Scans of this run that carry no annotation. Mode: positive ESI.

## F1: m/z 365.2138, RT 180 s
m/e	I(rel)
348.151	20
347.162	27
330.138	27
236.139	100
218.128	23
185.112	28
179.049	59
162.022	27
151.112	25
148.051	19

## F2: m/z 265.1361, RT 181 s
m/e	I(rel)
265.140	15
217.086	47
206.088	22
205.086	100
203.070	17
190.062	43
173.060	50
147.044	13
145.065	27
115.054	32

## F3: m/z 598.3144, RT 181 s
m/e	I(rel)
401.158	39
266.109	15
265.106	100
235.096	29
217.087	20
205.086	38
190.064	15
180.088	12
173.060	20
167.069	20

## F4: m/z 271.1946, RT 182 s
m/e	I(rel)
254.138	11
225.160	6
147.077	64
142.123	12
131.052	9
130.050	100
129.066	36
125.096	36
101.071	6
97.100	5

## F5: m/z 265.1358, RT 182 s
m/e	I(rel)
217.086	26
209.118	35
205.085	90
203.070	23
190.060	20
173.060	100
156.055	20
128.063	25
117.068	20
115.054	31

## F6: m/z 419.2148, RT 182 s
m/e	I(rel)
401.160	35
330.109	20
303.100	37
265.106	30
247.093	20
235.097	38
217.085	32
205.085	100
167.069	30
115.055	40

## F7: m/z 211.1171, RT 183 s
m/e	I(rel)
209.116	35
209.076	34
167.068	43
150.064	33
149.058	100
137.097	60
133.100	32
125.096	32
121.062	38
95.050	45

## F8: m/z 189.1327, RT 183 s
m/e	I(rel)
172.104	7
171.101	48
153.091	9
143.107	9
135.082	7
126.100	13
125.096	100
107.085	9
97.101	20
91.053	7

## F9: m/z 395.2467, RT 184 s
m/e	I(rel)
393.188	100
392.696	34
392.189	21
378.190	19
253.183	14
234.953	17
194.161	14
185.112	22
177.076	14
153.053	14

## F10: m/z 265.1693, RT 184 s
m/e	I(rel)
249.147	40
219.096	45
217.082	92
209.119	100
205.085	78
190.062	78
173.058	92
145.064	43
121.061	40
115.054	58

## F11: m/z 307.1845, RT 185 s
m/e	I(rel)
305.139	100
265.140	40
251.091	39
233.083	45
215.098	66
190.060	43
183.098	39
139.099	46
133.032	42
99.028	39

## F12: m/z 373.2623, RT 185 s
m/e	I(rel)
212.172	14
211.169	100
209.155	4
193.158	31
175.147	11
135.117	20
119.085	7
109.100	8

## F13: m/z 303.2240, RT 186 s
m/e	I(rel)
285.181	79
268.154	46
267.159	49
258.171	15
249.148	23
209.118	25
147.075	100
139.112	33
130.050	75
129.067	28

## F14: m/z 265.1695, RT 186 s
m/e	I(rel)
263.125	75
249.148	46
229.142	51
217.087	34
209.117	100
207.136	44
205.082	36
191.108	34
163.063	28
107.048	46

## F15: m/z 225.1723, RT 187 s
m/e	I(rel)
223.132	13
208.141	13
207.137	100
189.126	15
173.133	9
151.111	10
149.095	28
137.095	16
125.094	9
95.044	9

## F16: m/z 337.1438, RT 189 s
m/e	I(rel)
335.180	100
322.137	20
319.198	22
301.164	44
283.157	27
207.071	21
195.104	27
162.022	28
139.106	28
112.042	20

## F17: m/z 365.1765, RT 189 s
m/e	I(rel)
363.179	24
345.144	21
304.061	16
255.123	16
250.146	22
248.141	100
243.097	16
167.101	16
122.064	17
105.040	17

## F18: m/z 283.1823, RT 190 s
m/e	I(rel)
263.212	36
253.083	100
224.146	33
181.043	58
179.069	31
168.061	31
166.067	48
163.134	31
153.074	63
107.046	42

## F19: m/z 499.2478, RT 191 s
m/e	I(rel)
497.177	35
437.095	16
365.138	16
343.098	24
338.111	35
337.103	100
293.160	16
265.072	22
181.051	32
123.044	16

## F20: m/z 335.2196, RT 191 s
m/e	I(rel)
328.777	51
293.103	53
200.054	51
183.098	47
182.091	49
178.081	47
150.062	66
149.057	100
123.044	57
109.065	51

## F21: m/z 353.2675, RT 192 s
m/e	I(rel)
351.217	95
351.176	100
313.216	28
271.173	21
185.115	29
171.084	43
163.065	23
131.088	21
121.099	23
101.092	23

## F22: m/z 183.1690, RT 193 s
m/e	I(rel)
181.048	62
165.090	6
157.141	15
156.138	100
153.058	8
140.036	5
135.118	5
123.048	6
123.008	9
91.054	5

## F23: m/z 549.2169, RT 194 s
m/e	I(rel)
549.221	7
547.323	8
339.106	13
338.104	37
337.159	11
337.105	100
273.154	7
235.072	8
233.079	26
181.050	8

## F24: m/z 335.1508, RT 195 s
m/e	I(rel)
333.170	6
267.055	6
231.068	6
230.069	100
197.014	10
179.001	9
160.990	8
150.061	7
149.058	8
105.034	12

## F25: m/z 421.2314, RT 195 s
m/e	I(rel)
212.098	5
211.096	26
150.062	16
149.059	100
105.033	54

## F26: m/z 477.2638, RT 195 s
m/e	I(rel)
315.159	10
298.152	21
297.147	100
280.140	9
279.137	68
267.155	6
223.075	7
219.082	5
211.075	9
191.090	5

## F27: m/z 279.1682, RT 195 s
m/e	I(rel)
267.089	51
258.091	42
251.105	52
237.089	52
228.069	44
225.090	100
211.074	97
205.079	43
178.078	55
165.070	56

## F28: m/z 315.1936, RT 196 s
m/e	I(rel)
297.146	10
280.143	23
279.139	39
237.090	14
211.075	18
150.063	11
149.060	100
133.065	9
106.041	9
105.033	25

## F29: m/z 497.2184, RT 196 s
m/e	I(rel)
337.105	16
313.092	38
295.081	19
253.070	7
185.080	18
169.049	22
153.052	13
151.040	100
139.039	6
125.057	12

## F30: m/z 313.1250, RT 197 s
m/e	I(rel)
311.181	8
311.150	19
295.076	10
277.176	8
201.166	10
167.055	9
151.040	10
150.061	8
149.058	100
105.033	34

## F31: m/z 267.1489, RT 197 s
m/e	I(rel)
265.143	100
252.153	46
249.167	59
245.046	71
231.135	87
227.037	75
209.117	63
191.113	61
159.156	38
123.045	37

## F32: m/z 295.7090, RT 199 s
m/e	I(rel)
293.173	34
277.181	26
259.158	36
244.164	52
211.134	36
211.077	37
207.157	100
199.074	30
162.025	29
109.098	26

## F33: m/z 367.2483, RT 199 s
m/e	I(rel)
365.194	10
365.136	100
347.198	7
309.171	12
293.140	7
291.158	12
252.130	8
251.124	31
195.101	11
167.073	6

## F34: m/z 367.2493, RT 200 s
m/e	I(rel)
365.190	11
365.136	100
337.110	5
331.191	6
309.167	16
293.138	6
252.128	6
251.127	18
243.101	8
195.100	6

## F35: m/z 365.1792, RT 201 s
m/e	I(rel)
363.218	60
363.173	53
333.131	55
306.155	48
293.143	66
284.182	53
251.125	100
233.074	78
173.094	67
145.058	60

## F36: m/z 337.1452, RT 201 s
m/e	I(rel)
335.183	100
264.153	14
254.114	15
235.118	15
184.157	14
183.133	14
179.044	14
160.988	15
141.071	14
113.063	13

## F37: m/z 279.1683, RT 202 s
m/e	I(rel)
238.093	16
237.090	54
232.172	16
226.093	21
225.089	63
212.077	12
211.075	100
199.076	24
123.045	11
115.055	11

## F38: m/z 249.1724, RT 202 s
m/e	I(rel)
247.139	87
235.104	90
224.960	87
143.052	83
140.050	100
129.113	87
103.061	87
101.094	100
95.085	97
91.055	90

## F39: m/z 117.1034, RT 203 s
m/e	I(rel)
101.056	41
97.952	34
89.059	100

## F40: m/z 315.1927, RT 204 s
m/e	I(rel)
279.135	19
237.095	8
225.091	8
211.075	7
167.148	7
150.061	15
149.060	100
123.043	8
105.034	35
103.052	7

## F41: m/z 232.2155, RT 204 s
m/e	I(rel)
223.064	17
215.067	24
213.088	15
187.109	16
172.142	19
171.138	100
161.963	16
152.122	18
117.088	19
106.086	33

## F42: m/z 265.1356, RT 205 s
m/e	I(rel)
263.122	41
223.092	100
213.129	28
193.085	29
180.080	35
176.080	45
166.099	27
165.090	45
151.073	30
149.131	29

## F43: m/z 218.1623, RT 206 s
m/e	I(rel)
202.114	22
201.112	100
183.102	5
149.087	5
147.982	5
137.094	7
129.055	31
112.046	5
111.043	17
105.030	5

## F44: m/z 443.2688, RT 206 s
m/e	I(rel)
330.120	19
329.115	100
303.074	10
243.108	8
233.079	15
232.099	15
211.146	8
165.057	9
105.066	14
97.012	9

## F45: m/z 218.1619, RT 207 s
m/e	I(rel)
201.169	8
201.112	100
200.071	6
183.101	8
178.078	5
159.076	5
129.055	24
111.045	14
105.033	13
101.059	8

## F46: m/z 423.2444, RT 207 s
m/e	I(rel)
387.209	7
323.185	6
263.140	6
245.136	7
245.074	6
228.102	6
225.106	13
224.098	9
223.094	100
172.039	6

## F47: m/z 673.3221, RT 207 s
m/e	I(rel)
344.104	20
343.104	25
331.147	14
313.094	36
199.063	14
182.052	21
181.050	100
151.040	69
137.057	13
125.060	17

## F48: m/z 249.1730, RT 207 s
m/e	I(rel)
247.161	80
237.049	80
233.080	77
227.172	83
215.069	83
193.013	90
190.088	83
178.044	100
176.083	90
163.025	90

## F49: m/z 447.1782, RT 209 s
m/e	I(rel)
383.116	26
332.117	19
331.118	64
293.067	17
250.078	28
249.076	100
233.075	18
217.050	84
189.052	19
173.059	36

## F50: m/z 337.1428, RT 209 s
m/e	I(rel)
335.182	100
260.283	30
256.111	27
220.955	29
213.181	33
195.177	29
189.097	27
181.099	34
169.058	27
145.089	31

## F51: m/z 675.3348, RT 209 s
m/e	I(rel)
415.229	14
365.134	100
337.105	69
335.183	16
313.088	34
181.050	13
169.053	16
163.075	14
151.040	21
137.059	21

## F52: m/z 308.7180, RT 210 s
m/e	I(rel)
307.159	36
300.680	12
300.178	37
299.684	19
291.194	13
275.200	12
257.171	17
220.165	100
210.108	10
162.024	28

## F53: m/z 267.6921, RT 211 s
m/e	I(rel)
265.143	57
265.105	45
259.151	100
251.167	76
249.151	46
207.143	62
189.084	37
162.022	53
146.061	41
119.086	63

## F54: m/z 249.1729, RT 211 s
m/e	I(rel)
247.084	100
217.100	83
207.103	81
198.804	72
191.144	72
184.151	75
180.084	72
180.065	72
133.105	83
128.062	69

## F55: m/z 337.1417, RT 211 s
m/e	I(rel)
335.181	38
318.174	24
293.095	17
238.091	15
220.119	11
215.150	18
163.025	16
162.022	100
144.010	14
97.100	11

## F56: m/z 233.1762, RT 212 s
m/e	I(rel)
222.106	66
217.085	93
200.129	61
192.061	61
186.113	66
175.109	64
157.019	75
124.046	64
111.086	59
105.032	100

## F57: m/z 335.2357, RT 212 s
m/e	I(rel)
333.162	22
318.171	24
317.111	17
313.128	17
163.026	23
162.021	100
150.063	19
149.059	25
144.012	24
137.057	17

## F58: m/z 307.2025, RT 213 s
m/e	I(rel)
291.192	13
213.127	14
189.127	13
187.112	23
179.049	13
173.096	26
147.080	15
133.065	38
131.048	100
107.048	55

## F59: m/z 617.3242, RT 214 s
m/e	I(rel)
615.297	80
615.250	88
614.756	90
507.913	83
304.155	70
283.172	92
200.155	70
192.111	73
117.067	100
98.988	92

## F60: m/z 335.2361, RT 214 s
m/e	I(rel)
333.249	43
333.167	18
319.179	21
318.170	29
292.106	17
215.150	38
162.021	100
150.061	39
149.060	27
144.011	25

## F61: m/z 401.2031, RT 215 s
m/e	I(rel)
383.148	100
352.131	30
351.119	61
343.116	32
331.118	35
247.091	51
245.135	30
217.085	82
208.052	34
167.070	45

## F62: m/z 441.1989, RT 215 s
m/e	I(rel)
439.257	43
439.224	36
439.184	35
423.216	35
379.211	34
265.178	100
233.077	100
223.117	34
168.072	45
135.083	34

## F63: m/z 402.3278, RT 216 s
m/e	I(rel)
400.269	100
365.192	8
217.084	9
215.065	10
167.070	9
163.144	10
145.049	8
144.101	8
141.089	10
95.084	10

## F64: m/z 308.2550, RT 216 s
m/e	I(rel)
290.212	86
222.103	41
192.136	82
162.022	84
158.102	57
137.081	51
136.075	96
124.068	51
123.062	55
122.059	100

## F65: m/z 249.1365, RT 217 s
m/e	I(rel)
238.137	97
230.112	79
229.139	100
226.181	83
198.073	79
147.108	76
146.068	76
137.057	83
125.060	76
117.004	79

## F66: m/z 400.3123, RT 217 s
m/e	I(rel)
383.139	79
381.183	47
367.206	67
283.099	41
265.140	47
249.118	53
228.008	41
225.110	44
197.154	100
119.087	62

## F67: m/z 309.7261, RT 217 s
m/e	I(rel)
308.219	23
301.693	21
301.175	21
295.132	21
293.211	21
277.122	21
258.178	29
221.173	100
211.075	27
162.021	30

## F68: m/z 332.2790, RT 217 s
m/e	I(rel)
295.137	9
277.122	9
259.111	9
165.089	10
155.100	9
150.063	9
149.059	100
107.050	9
106.037	11
105.033	17

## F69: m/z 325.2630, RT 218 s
m/e	I(rel)
291.200	5
285.280	4
249.147	5
234.165	12
233.165	100
147.115	5
135.078	5
91.054	10

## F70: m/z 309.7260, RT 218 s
m/e	I(rel)
301.679	20
301.180	16
300.684	15
293.217	21
277.123	17
258.179	23
221.174	100
211.072	18
162.021	17
116.016	18

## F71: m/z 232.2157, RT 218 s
m/e	I(rel)
225.062	16
222.115	17
189.163	15
183.060	16
171.137	43
161.068	15
157.054	16
132.084	15
106.085	100
105.032	15

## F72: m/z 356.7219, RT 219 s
m/e	I(rel)
348.171	26
347.679	20
343.155	25
305.667	19
268.166	62
184.072	81
163.075	100
162.019	19
105.033	20
104.106	31

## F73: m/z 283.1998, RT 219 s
m/e	I(rel)
281.094	9
264.855	9
223.132	9
189.125	34
184.157	15
147.078	14
139.112	27
133.064	23
129.068	21
107.049	100

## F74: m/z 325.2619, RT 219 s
m/e	I(rel)
307.181	42
293.174	37
285.274	40
267.266	30
252.131	25
247.167	35
233.164	100
225.070	24
137.101	23
91.055	36

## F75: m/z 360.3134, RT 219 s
m/e	I(rel)
328.204	5
291.192	5
283.186	9
209.152	5
175.098	4
164.078	14
163.075	100
133.101	5
106.038	4
105.033	31

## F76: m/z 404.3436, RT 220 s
m/e	I(rel)
391.745	68
363.124	68
360.258	74
331.233	100
328.096	66
253.101	66
241.094	66
227.063	74
225.076	66
147.108	68

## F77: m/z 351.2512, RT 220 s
m/e	I(rel)
349.193	100
342.097	27
333.208	23
315.189	35
258.816	22
255.142	22
224.104	24
151.099	23
104.103	23
95.093	25

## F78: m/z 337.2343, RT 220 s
m/e	I(rel)
335.186	100
335.155	26
250.020	22
224.155	22
217.124	22
210.106	20
200.087	21
169.109	20
149.065	22
109.065	21

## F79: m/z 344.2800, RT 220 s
m/e	I(rel)
311.223	32
293.213	11
291.193	11
285.170	10
213.110	9
193.126	12
164.080	21
163.074	100
107.050	9
105.032	62

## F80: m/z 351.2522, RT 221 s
m/e	I(rel)
349.196	100
349.165	34
339.253	24
315.193	52
312.228	24
293.128	24
159.081	25
149.097	28
129.092	27
120.134	22

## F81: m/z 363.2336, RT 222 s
m/e	I(rel)
361.158	32
291.190	37
210.099	46
201.101	62
195.098	56
164.078	60
163.075	100
155.106	81
106.034	36
105.032	45

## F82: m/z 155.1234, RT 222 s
m/e	I(rel)
142.055	17
137.095	54
127.111	61
119.084	54
113.059	33
109.101	100
101.061	25
99.043	22
97.991	20
95.085	78

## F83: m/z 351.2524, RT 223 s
m/e	I(rel)
349.199	100
333.219	41
327.071	26
317.208	27
251.112	21
249.112	21
249.078	20
205.088	27
192.119	21
179.112	23

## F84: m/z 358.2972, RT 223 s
m/e	I(rel)
356.241	10
329.103	14
299.185	11
184.071	14
164.078	9
163.075	100
151.148	18
147.075	10
105.033	25
95.084	10

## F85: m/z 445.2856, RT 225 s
m/e	I(rel)
428.208	21
427.229	8
268.198	17
267.195	100
250.186	16
249.185	71
179.049	9
162.020	15
151.111	14
105.067	8

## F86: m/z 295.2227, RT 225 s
m/e	I(rel)
279.138	100
251.104	34
237.089	78
210.116	30
209.118	47
197.057	41
165.068	49
152.064	30
135.080	32
128.060	30

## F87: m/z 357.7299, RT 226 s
m/e	I(rel)
355.178	18
279.142	27
269.171	52
258.110	15
184.073	66
163.075	100
125.000	18
116.017	19
105.034	55
104.106	45

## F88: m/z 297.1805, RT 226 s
m/e	I(rel)
280.142	19
279.138	100
238.093	21
237.092	66
223.073	27
219.081	21
218.072	19
211.074	31
189.072	19
165.069	29

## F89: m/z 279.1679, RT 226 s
m/e	I(rel)
251.109	70
245.156	32
238.093	36
237.090	92
225.092	100
223.071	34
211.072	41
199.081	37
190.076	46
152.063	30

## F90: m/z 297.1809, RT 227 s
m/e	I(rel)
279.138	100
253.127	15
251.105	17
238.096	17
237.089	61
213.090	15
211.074	20
210.121	19
209.120	21
199.078	22

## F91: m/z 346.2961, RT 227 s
m/e	I(rel)
327.204	14
312.224	18
311.221	100
294.218	21
293.211	51
291.194	14
211.168	62
193.158	20
164.076	14
149.095	31

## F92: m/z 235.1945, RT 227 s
m/e	I(rel)
233.079	100
214.099	12
195.111	15
194.059	15
187.074	12
183.136	10
177.129	10
164.113	11
137.099	11
126.099	11

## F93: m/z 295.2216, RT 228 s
m/e	I(rel)
293.170	33
277.178	18
211.073	14
209.116	100
191.106	18
183.134	17
155.105	13
131.048	13
127.111	30
121.099	14

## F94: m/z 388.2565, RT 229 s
m/e	I(rel)
342.208	17
268.200	25
267.193	100
251.200	9
250.188	19
249.183	99
231.172	14
151.111	12
133.100	9
117.070	11

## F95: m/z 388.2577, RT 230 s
m/e	I(rel)
342.212	8
268.198	15
267.195	100
250.189	18
249.184	82
231.174	13
217.084	7
165.128	8
151.112	31
133.100	13

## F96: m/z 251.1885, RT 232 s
m/e	I(rel)
249.145	100
233.150	44
229.013	41
199.113	46
195.080	44
178.997	75
157.099	42
148.062	41
147.075	47
135.079	41

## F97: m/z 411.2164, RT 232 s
m/e	I(rel)
409.257	26
373.220	25
352.144	16
351.146	20
317.148	13
293.210	13
265.033	13
239.147	14
218.089	37
217.081	100

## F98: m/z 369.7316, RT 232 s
m/e	I(rel)
367.142	19
361.183	21
360.687	19
318.173	18
281.172	76
258.110	23
239.138	17
184.074	100
162.022	24
104.107	54

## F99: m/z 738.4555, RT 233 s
m/e	I(rel)
591.972	28
381.224	29
237.150	28
185.078	33
184.073	100
133.067	28
124.998	30
105.070	27
104.105	34
93.070	30

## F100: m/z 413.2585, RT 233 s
m/e	I(rel)
411.361	16
411.162	100
380.234	22
377.232	20
247.133	16
219.104	16
191.068	17
163.076	16
151.109	16
125.095	23

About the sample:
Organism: Homo sapiens
MS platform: maXis
Material: skin swab
Project: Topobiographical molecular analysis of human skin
